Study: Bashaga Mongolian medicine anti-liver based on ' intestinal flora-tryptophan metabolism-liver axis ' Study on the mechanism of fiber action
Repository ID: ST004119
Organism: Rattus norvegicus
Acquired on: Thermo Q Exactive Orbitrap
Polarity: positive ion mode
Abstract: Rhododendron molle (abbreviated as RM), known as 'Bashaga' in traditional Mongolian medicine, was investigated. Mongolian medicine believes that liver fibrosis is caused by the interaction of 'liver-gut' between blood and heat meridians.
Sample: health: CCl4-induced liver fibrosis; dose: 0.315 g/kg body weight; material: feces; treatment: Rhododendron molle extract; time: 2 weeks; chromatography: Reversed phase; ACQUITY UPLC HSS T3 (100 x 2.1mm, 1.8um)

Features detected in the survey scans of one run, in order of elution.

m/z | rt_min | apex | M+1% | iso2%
185.9849 | 2.25 | 1.9e5 | - | -
139.9822 | 2.25 | 1.8e5 | - | -
188.1031 | 2.28 | 2.1e5 | - | -
224.1393 | 2.32 | 4.2e5 | - | -
208.1180 | 2.32 | 2.2e5 | - | -
150.0268 | 2.32 | 2.1e5 | - | -
162.0762 | 2.36 | 5.9e5 | - | -
166.0500 | 2.36 | 3.2e5 | - | -
108.9587 | 2.36 | 3.1e5 | - | -
116.9665 | 2.36 | 2.1e5 | - | -
427.3568 | 2.38 | 9.3e5 | 32 | -
409.3463 | 2.38 | 3.1e5 | - | -
153.9562 | 2.38 | 2.0e5 | - | -
220.1180 | 2.42 | 1.5e6 | 9 | -
123.0556 | 2.42 | 1.1e6 | - | -
144.1020 | 2.42 | 7.2e5 | - | -
437.2129 | 2.42 | 6.6e5 | - | -
162.1125 | 2.42 | 6.4e5 | - | -
169.9900 | 2.42 | 6.2e5 | - | -
204.0439 | 2.42 | 5.3e5 | - | -
186.1126 | 2.42 | 5.0e5 | - | -
266.1598 | 2.42 | 4.7e5 | - | -
308.1272 | 2.42 | 4.7e5 | - | -
112.0509 | 2.42 | 4.5e5 | - | -
234.1336 | 2.42 | 4.5e5 | - | -
201.1234 | 2.42 | 4.2e5 | - | -
280.1391 | 2.42 | 3.8e5 | - | -
173.0922 | 2.42 | 3.6e5 | - | -
246.1446 | 2.42 | 2.4e5 | - | -
203.1027 | 2.42 | 2.3e5 | - | -
202.1075 | 2.42 | 2.3e5 | - | -
290.1346 | 2.46 | 2.7e6 | 11 | -
130.0865 | 2.46 | 2.1e6 | - | -
154.0976 | 2.46 | 1.8e6 | - | -
264.1441 | 2.46 | 1.6e6 | 15 | -
146.1176 | 2.46 | 1.5e6 | - | -
189.1234 | 2.46 | 1.5e6 | - | -
154.0864 | 2.46 | 1.2e6 | - | -
204.1231 | 2.46 | 9.0e5 | 9 | -
217.1297 | 2.46 | 8.2e5 | - | -
217.1547 | 2.46 | 8.1e5 | - | -
258.1085 | 2.46 | 7.2e5 | - | -
211.1078 | 2.46 | 7.1e5 | - | -
152.0707 | 2.46 | 6.8e5 | - | -
245.1496 | 2.46 | 6.3e5 | - | -
206.1025 | 2.46 | 6.3e5 | - | -
146.1540 | 2.46 | 6.0e5 | - | -
218.1387 | 2.46 | 5.8e5 | - | -
288.1441 | 2.46 | 5.6e5 | - | -
128.0708 | 2.46 | 5.4e5 | - | -
307.1500 | 2.46 | 5.2e5 | - | -
241.9746 | 2.46 | 4.9e5 | - | -
219.1339 | 2.46 | 4.8e5 | - | -
137.0591 | 2.46 | 4.7e5 | - | -
154.0500 | 2.46 | 4.7e5 | - | -
222.0874 | 2.46 | 4.7e5 | - | -
157.0973 | 2.46 | 4.4e5 | - | -
230.1136 | 2.46 | 4.3e5 | - | -
158.1178 | 2.46 | 4.1e5 | - | -
239.1389 | 2.46 | 4.1e5 | - | -
320.1451 | 2.46 | 3.9e5 | - | -
305.1343 | 2.46 | 3.8e5 | - | -
245.0768 | 2.46 | 3.7e5 | - | -
210.0762 | 2.46 | 3.6e5 | - | -
262.1286 | 2.46 | 3.4e5 | - | -
182.0812 | 2.46 | 3.3e5 | - | -
276.1554 | 2.46 | 3.2e5 | - | -
159.1130 | 2.46 | 3.2e5 | - | -
209.0557 | 2.46 | 3.1e5 | - | -
180.0768 | 2.46 | 3.1e5 | - | -
232.1180 | 2.46 | 3.1e5 | - | -
236.1493 | 2.46 | 3.0e5 | - | -
199.1191 | 2.46 | 3.0e5 | - | -
115.0506 | 2.46 | 2.9e5 | - | -
204.0769 | 2.46 | 2.9e5 | - | -
216.1231 | 2.46 | 2.8e5 | - | -
254.1249 | 2.46 | 2.8e5 | - | -
195.1129 | 2.46 | 2.7e5 | - | -
146.0925 | 2.46 | 2.6e5 | - | -
315.1549 | 2.46 | 2.6e5 | - | -
213.1234 | 2.46 | 2.5e5 | - | -
248.1492 | 2.46 | 2.4e5 | - | -
183.1129 | 2.46 | 2.4e5 | - | -
250.1285 | 2.46 | 2.4e5 | - | -
259.1288 | 2.46 | 2.3e5 | - | -
233.1132 | 2.46 | 2.3e5 | - | -
389.1917 | 2.46 | 2.3e5 | - | -
306.1544 | 2.46 | 2.3e5 | - | -
275.1236 | 2.46 | 2.3e5 | - | -
273.1443 | 2.46 | 2.2e5 | - | -
176.0919 | 2.46 | 2.2e5 | - | -
301.1505 | 2.46 | 2.2e5 | - | -
361.1716 | 2.46 | 2.2e5 | - | -
227.1389 | 2.46 | 2.1e5 | - | -
126.0917 | 2.46 | 2.1e5 | - | -
224.1145 | 2.46 | 2.0e5 | - | -
244.0927 | 2.46 | 2.0e5 | - | -
185.0922 | 2.46 | 1.9e5 | - | -
252.1706 | 2.46 | 1.9e5 | - | -
196.0607 | 2.46 | 1.9e5 | - | -
238.1550 | 2.49 | 1.9e6 | 18 | -
246.1336 | 2.49 | 1.7e6 | 14 | -
202.9751 | 2.49 | 1.7e6 | - | -
225.9910 | 2.49 | 1.7e6 | - | -
230.9699 | 2.49 | 1.6e6 | - | -
174.1126 | 2.49 | 1.2e6 | - | -
263.1600 | 2.49 | 5.4e5 | - | -
156.1021 | 2.49 | 4.4e5 | - | -
353.2069 | 2.49 | 4.3e5 | - | -
253.9858 | 2.49 | 3.8e5 | - | -
241.1294 | 2.49 | 3.5e5 | - | -
330.8946 | 2.49 | 2.3e5 | - | -
154.0612 | 2.53 | 1.2e6 | - | -
357.2785 | 2.53 | 1.8e5 | - | -
145.0607 | 2.56 | 3.0e5 | - | -
249.1444 | 2.56 | 2.2e5 | - | -
137.0710 | 2.59 | 2.4e6 | 8 | -
145.1336 | 2.59 | 1.9e6 | - | -
140.9513 | 2.59 | 1.6e6 | - | -
241.8837 | 2.59 | 1.3e6 | - | -
259.8942 | 2.59 | 1.3e6 | - | -
104.0533 | 2.59 | 1.1e6 | - | -
121.0399 | 2.59 | 1.1e6 | - | -
277.1394 | 2.59 | 9.1e5 | 12 | -
244.9856 | 2.59 | 7.1e5 | - | -
180.9899 | 2.59 | 6.8e5 | - | -
186.9563 | 2.59 | 6.4e5 | - | -
169.9774 | 2.59 | 3.5e5 | - | -
156.9661 | 2.59 | 2.8e5 | - | -
177.0870 | 2.59 | 2.6e5 | - | -
304.8915 | 2.59 | 2.6e5 | - | -
141.9832 | 2.59 | 2.5e5 | - | -
207.9650 | 2.59 | 1.9e5 | - | -
287.8887 | 2.63 | 1.7e6 | - | -
126.9722 | 2.63 | 1.3e6 | - | -
142.9668 | 2.63 | 1.1e6 | - | -
299.1000 | 2.63 | 4.2e5 | - | -
172.9565 | 2.63 | 3.5e5 | - | -
118.1230 | 2.66 | 6.4e5 | - | -
171.1493 | 2.70 | 2.0e6 | - | -
112.0509 | 2.70 | 1.0e6 | - | -
250.1550 | 2.73 | 2.4e6 | - | -
130.0501 | 2.73 | 2.1e6 | - | -
259.1289 | 2.73 | 2.0e6 | - | -
168.1132 | 2.73 | 1.9e6 | - | -
188.0919 | 2.73 | 1.9e6 | - | -
212.0919 | 2.73 | 1.9e6 | - | -
362.1920 | 2.73 | 1.9e6 | - | -
168.0656 | 2.73 | 1.9e6 | - | -
248.1241 | 2.73 | 1.6e6 | - | -
274.1033 | 2.73 | 1.6e6 | - | -
243.1340 | 2.73 | 1.5e6 | - | -
247.1652 | 2.73 | 1.5e6 | - | -
283.1290 | 2.73 | 1.4e6 | - | -
271.1400 | 2.73 | 1.4e6 | - | -
140.1071 | 2.73 | 1.3e6 | - | -
203.1392 | 2.73 | 1.3e6 | - | -
223.1078 | 2.73 | 1.3e6 | - | -
247.1289 | 2.73 | 1.3e6 | - | -
146.1176 | 2.73 | 1.3e6 | - | -
154.0248 | 2.73 | 1.3e6 | - | -
297.1446 | 2.73 | 1.3e6 | - | -
231.1339 | 2.73 | 1.2e6 | - | -
174.1126 | 2.73 | 1.2e6 | - | -
217.1183 | 2.73 | 1.2e6 | - | -
272.1241 | 2.73 | 1.1e6 | - | -
144.1021 | 2.73 | 1.1e6 | - | -
215.1027 | 2.73 | 1.1e6 | - | -
304.1502 | 2.73 | 1.1e6 | - | -
186.1126 | 2.73 | 1.1e6 | - | -
187.1079 | 2.73 | 1.1e6 | - | -
126.0916 | 2.73 | 1.1e6 | - | -
190.1075 | 2.73 | 1.0e6 | - | -
174.0762 | 2.73 | 1.0e6 | - | -
186.1238 | 2.73 | 1.0e6 | - | -
158.1177 | 2.73 | 9.9e5 | - | -
275.1601 | 2.73 | 9.7e5 | - | -
181.0973 | 2.73 | 9.5e5 | - | -
278.1245 | 2.73 | 9.2e5 | - | -
275.1237 | 2.73 | 9.2e5 | - | -
226.1186 | 2.73 | 9.1e5 | - | -
245.1859 | 2.73 | 8.9e5 | - | -
329.1707 | 2.73 | 8.9e5 | - | -
152.0707 | 2.73 | 8.8e5 | - | -
248.1492 | 2.73 | 8.7e5 | - | -
171.1129 | 2.73 | 8.6e5 | - | -
199.1079 | 2.73 | 8.5e5 | - | -
234.1336 | 2.73 | 8.4e5 | - | -
224.0917 | 2.73 | 8.3e5 | - | -
315.1550 | 2.73 | 8.2e5 | - | -
289.1394 | 2.73 | 8.1e5 | - | -
114.0553 | 2.73 | 7.9e5 | - | -
200.1282 | 2.73 | 7.8e5 | - | -
303.1188 | 2.73 | 7.8e5 | - | -
156.0769 | 2.73 | 7.7e5 | - | -
218.1136 | 2.73 | 7.6e5 | - | -
236.1129 | 2.73 | 7.4e5 | - | -
245.1133 | 2.73 | 7.2e5 | - | -
266.0883 | 2.73 | 7.1e5 | - | -
320.1452 | 2.73 | 7.0e5 | - | -
